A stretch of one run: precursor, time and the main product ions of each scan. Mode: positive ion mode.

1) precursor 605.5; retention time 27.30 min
strong (>30%): 596.0 595.0 549.3 493.1
medium (5-30%): 514.4 484.0 483.0 464.8 437.0 425.7 369.6 362.5 313.9 306.3
weak (<5%): 513.8 454.3 446.7 438.5 384.8 384.1 370.7 325.3 272.3

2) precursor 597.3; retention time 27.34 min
strong (>30%): 579.0 540.9 498.5 484.9 466.8 417.4 386.5 305.5
medium (5-30%): 595.2 594.5 584.4 580.3 577.0 575.3 560.8 483.4 480.7 471.5 468.7 448.4 385.9 372.4 363.2 361.9 361.2 354.8 345.7 342.4 336.7 328.4 249.9 249.3 242.6 200.6 193.9 186.7

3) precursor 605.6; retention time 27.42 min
strong (>30%): 595.0 549.2 493.0 425.6
medium (5-30%): 596.2 493.6 482.9 464.3 369.9 369.1 313.8 306.5
weak (<5%): 549.8 437.1 426.4 418.5 410.0 370.9 348.6 334.7 322.3 257.6

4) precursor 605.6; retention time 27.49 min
strong (>30%): 595.0 549.2 493.1 425.7
medium (5-30%): 596.1 482.9 478.1 426.3 424.7 418.5 385.2 369.6 362.5
weak (<5%): 605.9 514.6 513.7 496.6 483.9 446.5 409.8 402.5 390.9 381.2 380.4 313.6 306.4 305.2 250.1

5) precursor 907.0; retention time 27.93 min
strong (>30%): 428.8 358.5 354.9
medium (5-30%): 502.8 429.8 386.5 372.7 359.5 357.9 356.1 342.4 325.1 298.6 284.6 281.0
weak (<5%): 905.4 460.4 459.6 340.8

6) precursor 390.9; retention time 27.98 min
strong (>30%): 278.7 166.7 149.0
medium (5-30%): 260.6
weak (<5%): 259.8 162.8 149.6

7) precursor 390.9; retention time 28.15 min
strong (>30%): 278.7 166.8 149.0
medium (5-30%): 260.5
weak (<5%): 180.7 163.0

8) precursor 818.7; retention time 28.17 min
strong (>30%): 756.5 743.4 492.2
medium (5-30%): 801.2 655.8 571.5 512.0

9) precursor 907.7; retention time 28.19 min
strong (>30%): 429.8 428.8 358.5 354.9
medium (5-30%): 528.9 503.0 460.5 430.7 373.6 372.6 360.5 359.6 357.7 356.6 355.8 345.2 342.1 340.8 326.0 325.0 298.6
weak (<5%): 504.0 461.6 447.2 415.9 386.7 343.5 328.3 312.9 299.7 297.1 285.8 284.7 281.1 267.5

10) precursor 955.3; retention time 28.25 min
strong (>30%): 955.6 937.4 932.2 922.7 921.7 901.5 839.1 469.9
medium (5-30%): 919.6 874.6 715.2 657.6 640.9 628.2 614.3 596.5

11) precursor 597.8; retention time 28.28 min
strong (>30%): 593.3 578.9 498.6 484.9 466.9 463.4 386.4 368.4 361.6 242.2
medium (5-30%): 595.1 591.8 579.9 542.1 535.4 497.4 484.3 467.5 466.2 465.2 417.4 410.3 409.7 372.1 367.4 354.5 324.8 305.7 249.8 181.6
weak (<5%): 454.5

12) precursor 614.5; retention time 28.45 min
strong (>30%): 575.0 570.1 569.0 499.3 456.9 361.9 321.8 212.0 194.3
medium (5-30%): 612.0 610.7 596.2 576.0 566.9 513.7 498.3 497.4 484.1 480.3 464.3 463.3 458.8 426.7 410.2 386.2 371.6 356.8 345.2 344.5 324.8 302.6 266.2 258.6 251.0 204.9 201.6

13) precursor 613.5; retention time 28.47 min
strong (>30%): 575.0 569.3 498.8 464.0 462.9 433.9 377.3 361.6 350.7 249.7
medium (5-30%): 613.2 611.0 590.8 556.5 541.0 499.9 497.7 494.3 491.6 480.6 477.0 446.5 436.8 428.1 420.0 417.8 386.8 385.9 355.1 353.9 348.5 346.5 324.9 258.0 248.9 221.0

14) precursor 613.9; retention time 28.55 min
strong (>30%): 576.0 575.0 557.0 498.6 491.8 462.9 417.8 350.4 193.6
medium (5-30%): 592.1 589.4 499.7 496.9 456.9 437.0 390.8 386.7 382.6 364.4 355.9 305.9 298.8 276.7 265.6 249.8 216.4
weak (<5%): 610.0 402.9 357.7

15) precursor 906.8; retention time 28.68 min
strong (>30%): 428.8 358.5
medium (5-30%): 502.8 429.9 359.7 355.8 354.8 340.9 325.0 298.5 284.5 280.9
weak (<5%): 342.1 269.0 267.1 265.0

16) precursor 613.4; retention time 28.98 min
strong (>30%): 575.0 498.8 494.3 462.7
medium (5-30%): 610.5 576.2 566.4 523.1 491.9 479.7 390.6 342.5 306.5 278.6 271.8
weak (<5%): 483.8 269.1

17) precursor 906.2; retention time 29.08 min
strong (>30%): 428.8 358.4 354.9
medium (5-30%): 359.0 341.0 325.0 298.6 284.5 282.6
weak (<5%): 671.3 502.7 344.9 342.3 326.2 312.6

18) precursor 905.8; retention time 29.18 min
strong (>30%): 428.8 358.5
medium (5-30%): 503.0 501.8 414.5 357.4 354.9 342.1 325.2 298.5 284.6 281.1
weak (<5%): 428.1 344.3 340.9 327.4

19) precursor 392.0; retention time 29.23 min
strong (>30%): 278.7 166.7 149.0
medium (5-30%): 260.6 260.0 149.8
weak (<5%): 277.9 166.0 112.7

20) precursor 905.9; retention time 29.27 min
strong (>30%): 428.7 358.4 354.9
medium (5-30%): 791.7 502.9 344.6 342.3 340.8 325.2 298.6
weak (<5%): 414.8 374.9 372.6 356.9 284.9

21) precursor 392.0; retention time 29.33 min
strong (>30%): 278.7 166.7 149.0
medium (5-30%): 260.5
weak (<5%): 149.9

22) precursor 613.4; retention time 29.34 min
strong (>30%): 574.8 567.0 480.8 463.0 417.6 343.6
medium (5-30%): 499.0 451.3 418.7 401.3 386.6 321.6 306.6 304.6 251.2 193.6 184.4
weak (<5%): 610.7 462.3 400.6

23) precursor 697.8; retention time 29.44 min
strong (>30%): 551.7 420.8 368.9 238.4 224.5 204.8
medium (5-30%): 679.2 357.4 280.8

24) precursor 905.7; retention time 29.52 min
strong (>30%): 428.8 358.6 354.9 325.1
medium (5-30%): 776.3 564.2 502.9 447.1 403.1 368.8 357.8 344.2 342.0 340.7 298.6 284.4 281.0 267.0
weak (<5%): 460.5 414.7 347.8 265.1

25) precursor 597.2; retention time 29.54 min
strong (>30%): 579.2 462.8 448.1 354.5 298.5
medium (5-30%): 593.8 591.6 541.3 484.9 480.9 466.6 453.3 449.9 440.6 400.6 390.5 370.6 353.4 177.8
weak (<5%): 278.5

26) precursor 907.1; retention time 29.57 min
strong (>30%): 428.8 358.5 354.9
medium (5-30%): 429.9 359.5 356.1 340.9 325.1 298.6 284.7
weak (<5%): 502.7 445.9 386.8 344.6 342.1 327.0 326.1 299.5 280.9 267.0

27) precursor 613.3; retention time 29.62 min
strong (>30%): 575.0 499.0 497.8 463.2 462.3 400.5 386.8 357.7 355.9 286.8
medium (5-30%): 609.0 576.7 523.0 494.1 468.4 437.0 419.0 417.8 384.6 341.6 305.8 283.6 184.7 174.3
weak (<5%): 454.8

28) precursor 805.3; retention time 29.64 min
strong (>30%): 414.0 413.1
medium (5-30%): 805.6 791.0 515.0 300.6

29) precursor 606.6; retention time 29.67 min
strong (>30%): 596.1 595.1 549.7 493.5 425.6 306.5
medium (5-30%): 597.0 483.9 483.1 482.4 437.6 418.3 410.6 381.4 363.2 354.6 313.4 307.5 298.4 278.8 257.2
weak (<5%): 606.7 514.3 481.4 389.0 353.5 222.5

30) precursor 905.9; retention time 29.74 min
strong (>30%): 428.8 358.5 354.8
medium (5-30%): 904.3 400.8 372.5 357.7 341.1 325.0 298.6 284.7
weak (<5%): 860.5 502.7 414.7 281.1 266.8

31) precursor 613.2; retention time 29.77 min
strong (>30%): 592.3 575.1 512.3 463.1 461.9 446.2 413.0 390.9 362.1 257.6
medium (5-30%): 609.7 608.8 557.5 523.3 522.6 496.7 419.6 411.0 386.5 373.6 357.8 356.7 266.8 262.8
weak (<5%): 436.7

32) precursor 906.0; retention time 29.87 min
strong (>30%): 428.8 358.4 354.9
medium (5-30%): 502.7 415.0 325.1 298.6 284.7
weak (<5%): 621.3 531.3 372.7 342.6 341.0 281.0

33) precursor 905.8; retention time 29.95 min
strong (>30%): 428.8 358.4
medium (5-30%): 593.3 502.9 354.8 342.4 298.5 284.8
weak (<5%): 368.7 344.7 341.0 325.0 280.8

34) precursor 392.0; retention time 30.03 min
strong (>30%): 278.7 166.8 149.0
medium (5-30%): 260.6 259.9
weak (<5%): 279.8 149.9 112.5

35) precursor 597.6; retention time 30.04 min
strong (>30%): 579.0 409.8 372.1 298.2
medium (5-30%): 595.5 581.0 541.0 508.9 497.7 485.0 468.0 467.1 454.9 449.1 448.4 410.7 408.6 405.7 355.8 354.8 353.8 305.6 296.3 279.1 278.3 250.2 236.2 186.6 168.6
weak (<5%): 465.8 373.5 338.1

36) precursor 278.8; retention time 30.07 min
strong (>30%): 204.6 166.6 149.1
medium (5-30%): 250.0 236.1 203.6 202.2 112.7

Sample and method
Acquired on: LCQ Advantage
Run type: medium control
Treatment: untreated
Data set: Biofilm inhibitor taurolithocholic acid alters colony morphology, specialized metabolism, and virulence of Pseudomonas aeruginosa
